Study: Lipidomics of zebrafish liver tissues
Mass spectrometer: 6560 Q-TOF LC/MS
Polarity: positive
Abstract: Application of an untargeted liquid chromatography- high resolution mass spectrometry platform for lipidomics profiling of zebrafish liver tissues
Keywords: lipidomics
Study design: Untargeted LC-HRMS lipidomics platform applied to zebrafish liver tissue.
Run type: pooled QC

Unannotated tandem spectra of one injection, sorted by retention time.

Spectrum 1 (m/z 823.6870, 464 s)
strong (>30%): 823.6767
medium (5-30%): 184.0719 523.4604 548.4683 552.4987 578.5218

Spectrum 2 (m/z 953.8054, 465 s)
strong (>30%): 496.3941 953.8032
medium (5-30%): 510.4103 512.3876 606.4393 606.5378 680.5481 682.6035 695.4921 730.6348

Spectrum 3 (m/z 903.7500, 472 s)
strong (>30%): 603.5285 604.5342 605.5376 903.7432
medium (5-30%): 175.1465 206.1993 601.5173 602.5207 606.5364 632.5621

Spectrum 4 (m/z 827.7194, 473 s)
strong (>30%): 827.7122
medium (5-30%): 523.4763 568.5381 569.5405 571.4670
weak (<5%): 571.0723

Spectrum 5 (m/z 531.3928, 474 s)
strong (>30%): 89.0579

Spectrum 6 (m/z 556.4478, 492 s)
strong (>30%): 97.0277 183.1015 201.1087 203.1254 371.2271 372.2291 556.4424
medium (5-30%): 97.0627 247.1539 337.2693

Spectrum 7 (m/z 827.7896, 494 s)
strong (>30%): 553.5094
medium (5-30%): 167.0878 309.2767 527.4058 554.5139 555.1837 648.6320 827.7783
weak (<5%): 184.0694 185.1179

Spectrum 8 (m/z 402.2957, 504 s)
strong (>30%): 402.2906
medium (5-30%): 338.0695
weak (<5%): 235.0992

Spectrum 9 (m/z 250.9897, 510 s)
strong (>30%): 223.9762
medium (5-30%): 95.0483
weak (<5%): 196.9692

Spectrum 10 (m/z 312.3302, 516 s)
strong (>30%): 312.3263
medium (5-30%): 95.0108 109.0628 181.1198 239.2421

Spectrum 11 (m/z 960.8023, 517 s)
strong (>30%): 298.3473
medium (5-30%): 597.4951 637.4207
weak (<5%): 282.1755 297.3524 298.6937 603.5336

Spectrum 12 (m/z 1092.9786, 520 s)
strong (>30%): 269.2291 537.4431 1092.9658
medium (5-30%): 135.1167 146.1045 165.0901 177.1643 265.1956 603.5060 793.6675

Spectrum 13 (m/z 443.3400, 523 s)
strong (>30%): 121.0981 221.1131 324.1384

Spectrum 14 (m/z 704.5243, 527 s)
strong (>30%): 89.0585 133.0863 184.0712
medium (5-30%): 151.0992 180.1295 283.0448 309.1880 403.2324 432.3109 547.3450

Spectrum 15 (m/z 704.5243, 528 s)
strong (>30%): 87.0455 107.0825 343.2797 415.2987 417.3147 429.0886 687.6090
medium (5-30%): 372.0966 455.2441 686.6097

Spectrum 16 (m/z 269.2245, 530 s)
strong (>30%): 93.0697 269.2238
medium (5-30%): 81.0679 95.0835 123.1147 135.0796 173.1359

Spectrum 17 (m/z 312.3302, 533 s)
strong (>30%): 312.3257
medium (5-30%): 81.0703 103.0371 235.1185 252.0499 256.2644 266.1589 267.1790 267.2698 295.0519

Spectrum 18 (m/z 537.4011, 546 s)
strong (>30%): 209.1150 281.1741
medium (5-30%): 71.0830 73.0633 173.0968 223.0625 281.0543 330.1973 341.1732
weak (<5%): 135.0780

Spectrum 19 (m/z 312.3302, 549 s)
strong (>30%): 103.0384 312.3266
medium (5-30%): 89.0570 135.0797 267.2682

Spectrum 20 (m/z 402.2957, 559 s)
strong (>30%): 402.2936
medium (5-30%): 87.0439 117.0900 175.1142 269.2082 289.1820 310.3098 327.1566 342.1728 375.1208

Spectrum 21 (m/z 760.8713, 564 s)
strong (>30%): 184.0731 760.8608
medium (5-30%): 155.0696 191.1071 485.3141 620.5715
weak (<5%): 83.0479 186.0805 314.3438 443.2964

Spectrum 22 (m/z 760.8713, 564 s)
strong (>30%): 184.0746 760.8611
medium (5-30%): 76.0766
weak (<5%): 177.0919 180.9688 548.3392 636.3589

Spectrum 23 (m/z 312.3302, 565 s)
strong (>30%): 312.3272
medium (5-30%): 267.2662 268.2700
weak (<5%): 184.0605

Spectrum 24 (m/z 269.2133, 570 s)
strong (>30%): 159.1953 189.1608 211.1391 251.1076
medium (5-30%): 137.0863

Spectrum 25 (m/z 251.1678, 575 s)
strong (>30%): 223.9761
medium (5-30%): 149.1346 224.9841 233.0755

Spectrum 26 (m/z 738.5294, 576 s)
strong (>30%): 76.0763
medium (5-30%): 97.0671 125.0611 169.0230 298.3495 489.2027 552.7867 597.4874
weak (<5%): 260.2079 665.4451

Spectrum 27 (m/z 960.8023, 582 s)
strong (>30%): 298.3475
medium (5-30%): 299.3504 574.3414 633.5812 661.6166 960.7960
weak (<5%): 298.8027 367.3243 630.3986 943.4855

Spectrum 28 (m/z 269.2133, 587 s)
strong (>30%): 71.0824 81.0697 125.0591 131.0539 137.0653 213.1238
medium (5-30%): 196.0927

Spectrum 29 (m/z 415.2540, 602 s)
strong (>30%): 175.1099
medium (5-30%): 73.0677 177.8186 305.2424 339.1992 373.1232 397.2709

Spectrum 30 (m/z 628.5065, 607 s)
strong (>30%): 89.0606 133.0870 233.1922 415.2513 628.5010
medium (5-30%): 165.0913 209.1177 308.2487 357.2838 402.3754

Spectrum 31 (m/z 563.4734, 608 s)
strong (>30%): 69.0700 111.0255 209.1144 237.1108 518.4574
medium (5-30%): 135.0797 151.0344 151.1097 174.1309 201.0934

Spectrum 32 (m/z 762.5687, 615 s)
strong (>30%): 100.1118 184.0732 762.5589
medium (5-30%): 397.2218 513.2825
weak (<5%): 663.4520

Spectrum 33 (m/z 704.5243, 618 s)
strong (>30%): 71.0860 147.0177 195.1218 315.1403 353.2152 477.2289 505.3168 687.4835 687.6072 704.5163

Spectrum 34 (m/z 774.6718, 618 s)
strong (>30%): 76.0752
medium (5-30%): 314.3447 423.1970 527.2999 623.3590
weak (<5%): 309.1149 747.3027

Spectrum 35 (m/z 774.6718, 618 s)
strong (>30%): 76.0758
medium (5-30%): 109.0595 183.1010 184.0721 203.1249 390.2702 666.3484 709.3478
weak (<5%): 179.1084 248.1552

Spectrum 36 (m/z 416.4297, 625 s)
strong (>30%): 73.0630 89.0579 92.0603 255.0962 309.1746
medium (5-30%): 133.0871

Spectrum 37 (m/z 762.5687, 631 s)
strong (>30%): 100.1127
medium (5-30%): 186.0759 513.2857 547.3380 645.2584 663.4530
weak (<5%): 318.1515

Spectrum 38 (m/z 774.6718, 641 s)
strong (>30%): 76.0747 77.0796 633.5757
medium (5-30%): 221.0815 395.3883 396.1892 535.3074 557.5300 569.8338 772.5677

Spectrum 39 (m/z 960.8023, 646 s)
strong (>30%): 298.3458
medium (5-30%): 299.3503 960.8075
weak (<5%): 810.7278

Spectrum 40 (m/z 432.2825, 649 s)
strong (>30%): 73.0640 175.1118
medium (5-30%): 85.1033 89.0582 133.0883 135.0804 191.0577 272.1974
weak (<5%): 106.0749 134.1114

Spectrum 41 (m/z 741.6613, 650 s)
strong (>30%): 473.2328 491.1953
medium (5-30%): 223.1540 274.1031 601.5200 697.2545 707.5893
weak (<5%): 250.9826

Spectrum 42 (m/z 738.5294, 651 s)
strong (>30%): 76.0758
medium (5-30%): 311.2376 489.1964 493.2504 623.5010 712.3450
weak (<5%): 231.0999

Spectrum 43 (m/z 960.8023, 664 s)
strong (>30%): 298.3468
medium (5-30%): 100.1138 186.1329 296.3277 299.3484 565.3129 633.5647 694.9213 703.3802
weak (<5%): 590.3276

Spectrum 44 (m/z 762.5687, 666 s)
strong (>30%): 100.1117
medium (5-30%): 133.0838 184.0738 513.2844 551.3273 664.4612
weak (<5%): 276.2375 438.4638 470.9073

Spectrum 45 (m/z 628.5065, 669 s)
strong (>30%): 89.0582 415.2540 628.5001
medium (5-30%): 73.0443 133.0833 221.1386 241.2354 319.1983 355.2868 612.4690

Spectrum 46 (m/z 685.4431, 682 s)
strong (>30%): 415.3024 685.4354
medium (5-30%): 86.0959 116.0211 209.1193 360.3578 371.1649 405.3158 551.3260 570.4058

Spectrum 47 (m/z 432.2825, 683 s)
strong (>30%): 175.1104
medium (5-30%): 73.0661 133.0838 135.0788 176.1124 212.0531
weak (<5%): 415.2546

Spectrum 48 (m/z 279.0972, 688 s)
strong (>30%): 77.0371 149.0220 173.0947 201.0441 223.1027

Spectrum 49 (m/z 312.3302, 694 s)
strong (>30%): 100.1134 107.0500 189.1127 296.0459

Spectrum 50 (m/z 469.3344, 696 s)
strong (>30%): 135.0792 469.3311
medium (5-30%): 95.0472 227.0794 239.1459 284.1746 452.2022 452.2946
weak (<5%): 261.2618 453.3667

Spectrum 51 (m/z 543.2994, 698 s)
strong (>30%): 206.9090 543.2929
medium (5-30%): 133.0839 223.1326

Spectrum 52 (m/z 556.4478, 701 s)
strong (>30%): 155.0723 183.1018 371.2276 556.4417
medium (5-30%): 83.0506 89.0600 121.0509 201.1119 204.1315 247.1553

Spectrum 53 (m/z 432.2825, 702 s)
strong (>30%): 73.0641 133.0846 175.1111
medium (5-30%): 107.0836 145.0632 173.0936 176.1142 209.1187 307.1705 327.1574

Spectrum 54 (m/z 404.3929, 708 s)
strong (>30%): 404.3885
medium (5-30%): 243.0088 369.1543

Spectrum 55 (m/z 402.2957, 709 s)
strong (>30%): 105.0679 402.2921
medium (5-30%): 125.0597 349.2014

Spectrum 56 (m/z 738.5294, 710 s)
strong (>30%): 76.0758
medium (5-30%): 152.1054 247.1584 344.1388 453.2305 489.2011 608.3869
weak (<5%): 255.1638 362.1433 614.2515

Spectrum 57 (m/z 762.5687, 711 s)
strong (>30%): 100.1118 762.5609
medium (5-30%): 161.1168 184.0773 495.9362 498.9365 513.2858 663.4486 690.7250 705.5776

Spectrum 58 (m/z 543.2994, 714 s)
strong (>30%): 543.2935
medium (5-30%): 105.0701 133.0844 164.0691 175.0595
weak (<5%): 427.2898 525.8953 526.8958

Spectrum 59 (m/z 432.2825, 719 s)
strong (>30%): 73.0652 89.0579 175.1116
medium (5-30%): 85.0989 119.0448 132.0918 135.0801 167.0266 266.1343 281.1706

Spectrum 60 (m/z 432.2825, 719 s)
strong (>30%): 89.0585 175.1115
medium (5-30%): 73.0635 133.0643 135.0801 176.1138 255.1433 307.1704 323.2592 415.2538

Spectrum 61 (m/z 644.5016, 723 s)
strong (>30%): 89.0578 459.2758 644.4974
medium (5-30%): 131.0703 161.1122 173.0946 213.1073 359.1509
weak (<5%): 177.1142

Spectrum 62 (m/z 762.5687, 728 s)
strong (>30%): 100.1109 185.0762
medium (5-30%): 74.0942 184.0724 551.3281 660.6399
weak (<5%): 160.0812

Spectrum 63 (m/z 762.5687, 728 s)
strong (>30%): 100.1116 663.4420
medium (5-30%): 341.3065 371.2254 512.2462 513.2866 629.4058 689.3477
weak (<5%): 623.8553

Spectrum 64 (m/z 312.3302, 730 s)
strong (>30%): 312.3257
medium (5-30%): 116.1032 183.0991 214.1050 267.2675 270.0852

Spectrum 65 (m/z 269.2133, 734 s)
strong (>30%): 95.0848 119.0844 125.0559 149.0970 165.1277 209.1163

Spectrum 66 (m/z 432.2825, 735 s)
strong (>30%): 73.0655 175.1117
medium (5-30%): 90.0639 133.0856 147.1144 169.0258 176.1176 209.1171 225.0680 349.1665

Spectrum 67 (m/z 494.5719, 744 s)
strong (>30%): 494.5657
medium (5-30%): 111.0799 124.1172 237.1534 267.1599

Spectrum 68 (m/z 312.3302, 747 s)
strong (>30%): 312.3260
medium (5-30%): 121.0872 149.1309 294.1198

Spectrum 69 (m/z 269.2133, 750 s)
strong (>30%): 81.0701

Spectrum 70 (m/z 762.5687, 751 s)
strong (>30%): 100.1113 393.2018 513.2787 762.5636
medium (5-30%): 184.0700
weak (<5%): 621.4789

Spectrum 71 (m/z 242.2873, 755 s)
strong (>30%): 242.2835
medium (5-30%): 155.0704 223.9751

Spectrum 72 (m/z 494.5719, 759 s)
strong (>30%): 494.5674
medium (5-30%): 105.0672 120.9972 122.1015 209.1190
weak (<5%): 260.1571 270.3177 333.2098

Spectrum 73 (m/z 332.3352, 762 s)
strong (>30%): 91.0555 241.2716

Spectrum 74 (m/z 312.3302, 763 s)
strong (>30%): 172.2065

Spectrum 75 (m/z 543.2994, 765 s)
strong (>30%): 543.2972
medium (5-30%): 105.0687 192.1158 203.1140 313.2721

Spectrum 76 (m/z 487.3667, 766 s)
strong (>30%): 62.0616 229.0819 375.1708 470.3655
medium (5-30%): 452.2910

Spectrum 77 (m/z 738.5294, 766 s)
strong (>30%): 76.0758
medium (5-30%): 127.1111 309.2769 489.2042 536.3054 552.7862
weak (<5%): 184.0743 230.0873

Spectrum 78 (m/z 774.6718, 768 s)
strong (>30%): 76.0763
medium (5-30%): 77.0781 163.0745 314.3466 383.1824 774.6630
weak (<5%): 457.2427 714.2797 739.5964

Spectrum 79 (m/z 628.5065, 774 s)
strong (>30%): 89.0609 133.0847 415.2548
medium (5-30%): 127.1482 179.1834 197.2238 341.2951 358.2812 365.0233 526.8917

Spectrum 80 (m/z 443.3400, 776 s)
strong (>30%): 443.3336
medium (5-30%): 100.1101

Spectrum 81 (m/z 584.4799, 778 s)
strong (>30%): 125.0607 134.0891 371.2289 422.1693 584.4753
medium (5-30%): 118.1198 229.1396 295.1593 465.3913 524.9366

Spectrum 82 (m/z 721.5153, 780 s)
strong (>30%): 71.0476 155.0648 397.2722 721.5092
medium (5-30%): 406.2465 472.2447 638.4971

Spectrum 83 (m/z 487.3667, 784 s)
strong (>30%): 487.3608
medium (5-30%): 75.0730 136.0626 272.2983 470.2075
weak (<5%): 346.3311

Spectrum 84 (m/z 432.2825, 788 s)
strong (>30%): 73.0639 175.1105
medium (5-30%): 89.0579 92.0563 105.0704 135.0815 142.0769 209.1140 296.3269 307.1747

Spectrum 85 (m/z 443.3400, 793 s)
strong (>30%): 91.0528 178.1156 379.2112 426.3356
medium (5-30%): 71.0901

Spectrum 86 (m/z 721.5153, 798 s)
strong (>30%): 397.2747
medium (5-30%): 347.2908 398.2836 471.2318
weak (<5%): 721.5149

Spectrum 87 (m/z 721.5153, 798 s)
strong (>30%): 397.2708 472.2344 721.5066
medium (5-30%): 100.1106 120.9928 249.1093 299.2231 471.2732

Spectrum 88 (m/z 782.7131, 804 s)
strong (>30%): 100.1117
medium (5-30%): 60.0642 185.0731 352.0437 509.4545
weak (<5%): 184.0748 242.2773 482.3337 536.4019 599.5050

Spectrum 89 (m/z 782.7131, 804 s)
strong (>30%): 100.1124 101.1157
medium (5-30%): 83.0866 184.0741 359.1694 663.4495 702.4026 782.7075
weak (<5%): 731.3389

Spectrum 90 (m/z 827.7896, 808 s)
strong (>30%): 553.5081
medium (5-30%): 112.1188 124.1211 133.0874 162.1111 544.5721 554.5145 577.4347
weak (<5%): 130.1580

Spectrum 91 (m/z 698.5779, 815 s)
strong (>30%): 698.5737
medium (5-30%): 71.0842 80.9490 107.0144 111.1205 349.9745 390.3979 440.1977 555.0455

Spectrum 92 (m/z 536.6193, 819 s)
strong (>30%): 536.6129
medium (5-30%): 64.9770 134.0907 228.2722 352.9707 372.1718 372.1953

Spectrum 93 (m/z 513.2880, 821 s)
strong (>30%): 513.2806
medium (5-30%): 89.0607 268.9996 284.1766
weak (<5%): 104.9918

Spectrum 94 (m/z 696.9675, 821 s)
strong (>30%): 64.9775 228.9821
medium (5-30%): 89.0614 186.9965 244.9524 268.9962 368.9488 392.9203 392.9908 450.9482

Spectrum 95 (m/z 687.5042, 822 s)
strong (>30%): 687.4956
medium (5-30%): 64.9778 186.9963 228.9839 244.9573 269.0012 282.9749 352.9731 434.0073 619.9553

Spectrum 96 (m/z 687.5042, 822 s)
strong (>30%): 268.9992 687.4954
medium (5-30%): 104.9925 186.9965 368.9398 392.9882 433.0010 614.9553 639.0062 654.9659

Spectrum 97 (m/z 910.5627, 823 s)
strong (>30%): 769.4777 828.5519
medium (5-30%): 64.9770 228.9830 268.9974 283.2607 360.3673 389.3988 433.0032 679.0105

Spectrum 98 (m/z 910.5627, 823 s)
strong (>30%): 360.3660 361.3667 390.4010 828.5519 839.0579 910.5576
medium (5-30%): 389.3980 828.9748 829.5532 881.1462

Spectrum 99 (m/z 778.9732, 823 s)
strong (>30%): 228.9845 268.9976 360.3621 450.9471
medium (5-30%): 64.9777 186.9911 244.9521 368.9451 451.2000 532.9419

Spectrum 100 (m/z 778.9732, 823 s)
strong (>30%): 360.3640
medium (5-30%): 265.0714 268.9958 368.9503 410.9321 450.9474 532.9467 556.9983 614.9552 719.4523
